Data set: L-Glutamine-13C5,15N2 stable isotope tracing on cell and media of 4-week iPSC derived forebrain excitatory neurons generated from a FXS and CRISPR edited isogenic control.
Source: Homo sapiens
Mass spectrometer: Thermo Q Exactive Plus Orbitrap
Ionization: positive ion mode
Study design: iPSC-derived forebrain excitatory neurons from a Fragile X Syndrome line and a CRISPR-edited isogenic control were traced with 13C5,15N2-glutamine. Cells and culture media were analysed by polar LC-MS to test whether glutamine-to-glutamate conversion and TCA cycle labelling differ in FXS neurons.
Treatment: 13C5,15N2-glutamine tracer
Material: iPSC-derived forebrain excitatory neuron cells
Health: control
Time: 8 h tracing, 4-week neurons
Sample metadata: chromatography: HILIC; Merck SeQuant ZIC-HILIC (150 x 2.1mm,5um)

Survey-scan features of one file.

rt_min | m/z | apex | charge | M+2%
13.52 | 275.091 | 3.7e4 | - | -
13.52 | 203.184 | 3.4e4 | - | -
13.52 | 222.149 | 3.3e4 | - | -
13.55 | 192.138 | 4.1e4 | - | -
13.55 | 183.102 | 3.9e4 | - | -
13.55 | 120.102 | 3.9e4 | - | -
13.55 | 133.076 | 3.6e4 | - | -
13.55 | 388.181 | 3.5e4 | - | -
13.55 | 200.237 | 3.5e4 | - | -
13.57 | 191.180 | 5.2e4 | - | -
13.57 | 96.958 | 5.2e4 | - | -
13.57 | 187.144 | 5.0e4 | - | -
13.57 | 452.881 | 4.8e4 | - | -
13.57 | 140.959 | 4.2e4 | - | -
13.59 | 213.094 | 3.6e4 | - | -
13.62 | 272.186 | 5.4e4 | - | -
13.62 | 429.279 | 5.3e4 | - | -
13.62 | 124.004 | 4.4e4 | - | -
13.62 | 314.269 | 4.3e4 | - | -
13.62 | 212.128 | 4.3e4 | - | -
13.62 | 191.093 | 4.0e4 | - | -
13.64 | 241.180 | 4.7e4 | - | -
13.64 | 150.027 | 4.6e4 | - | -
13.64 | 186.149 | 4.4e4 | - | -
13.64 | 165.113 | 3.6e4 | - | -
13.67 | 201.973 | 5.1e4 | - | -
13.67 | 174.149 | 4.1e4 | - | -
13.67 | 111.075 | 3.8e4 | - | -
13.69 | 151.035 | 6.9e4 | - | -
13.71 | 220.925 | 5.2e4 | - | -
13.74 | 223.955 | 7.0e4 | - | -
13.74 | 221.074 | 5.7e4 | - | -
13.74 | 133.086 | 4.4e4 | - | -
13.76 | 112.059 | 4.0e4 | - | -
13.76 | 311.269 | 3.9e4 | - | -
13.79 | 291.640 | 6.2e4 | - | -
13.79 | 112.040 | 4.7e4 | - | -
13.79 | 160.965 | 4.4e4 | - | -
13.79 | 135.067 | 4.0e4 | - | -
13.79 | 185.129 | 3.6e4 | - | -
13.81 | 389.345 | 4.5e4 | - | -
13.84 | 198.128 | 4.8e4 | - | -
13.84 | 273.142 | 3.8e4 | - | -
13.84 | 163.087 | 3.2e4 | - | -
13.86 | 240.143 | 4.3e4 | - | -
13.86 | 218.896 | 4.0e4 | - | -
13.86 | 217.191 | 3.5e4 | - | -
13.86 | 105.103 | 3.1e4 | - | -
13.88 | 286.958 | 4.3e4 | - | -
13.88 | 122.970 | 4.1e4 | - | -
13.88 | 326.280 | 3.9e4 | - | -
13.88 | 75.064 | 3.5e4 | - | -
13.88 | 314.269 | 3.1e4 | - | -
13.91 | 221.023 | 5.4e4 | - | -
13.91 | 232.170 | 4.5e4 | - | -
13.91 | 122.060 | 4.5e4 | - | -
13.91 | 161.999 | 4.5e4 | - | -
13.91 | 135.117 | 4.2e4 | - | -
13.91 | 600.284 | 3.9e4 | - | -
13.91 | 209.165 | 3.8e4 | - | -
13.91 | 155.982 | 3.7e4 | - | -
13.93 | 186.912 | 4.2e4 | - | -
13.93 | 97.065 | 3.9e4 | - | -
13.93 | 214.217 | 3.8e4 | - | -
13.96 | 268.893 | 5.0e4 | - | -
13.96 | 113.091 | 4.7e4 | - | -
13.96 | 160.901 | 4.6e4 | - | -
13.96 | 331.147 | 4.4e4 | - | -
13.96 | 167.090 | 4.1e4 | - | -
13.96 | 112.062 | 4.0e4 | - | -
13.98 | 74.095 | 8.0e4 | - | -
13.98 | 141.077 | 5.4e4 | - | -
13.98 | 212.105 | 4.6e4 | - | -
13.98 | 351.937 | 4.3e4 | - | -
13.98 | 186.124 | 3.8e4 | - | -
14.00 | 278.248 | 7.4e4 | - | -
14.00 | 78.956 | 6.6e4 | - | -
14.00 | 161.092 | 4.6e4 | - | -
14.00 | 160.116 | 4.1e4 | - | -
14.03 | 145.108 | 2.0e5 | - | -
14.03 | 188.092 | 4.9e4 | - | -
14.03 | 238.180 | 4.7e4 | - | -
14.03 | 191.093 | 4.0e4 | - | -
14.03 | 192.138 | 3.9e4 | - | -
14.03 | 274.057 | 3.6e4 | - | -
14.03 | 192.102 | 3.4e4 | - | -
14.03 | 196.126 | 3.3e4 | - | -
14.05 | 185.165 | 4.5e4 | - | -
14.05 | 194.154 | 3.9e4 | - | -
14.05 | 88.079 | 3.8e4 | - | -
14.05 | 193.122 | 3.6e4 | - | -
14.08 | 107.071 | 5.0e4 | - | -
14.08 | 251.174 | 4.2e4 | - | -
14.08 | 170.081 | 3.6e4 | - | -
14.08 | 156.113 | 3.4e4 | - | -
14.08 | 163.087 | 3.4e4 | - | -
14.08 | 178.108 | 3.4e4 | - | -
14.10 | 117.139 | 3.8e4 | - | -
14.13 | 212.165 | 5.0e4 | - | -
14.13 | 114.105 | 3.7e4 | - | -
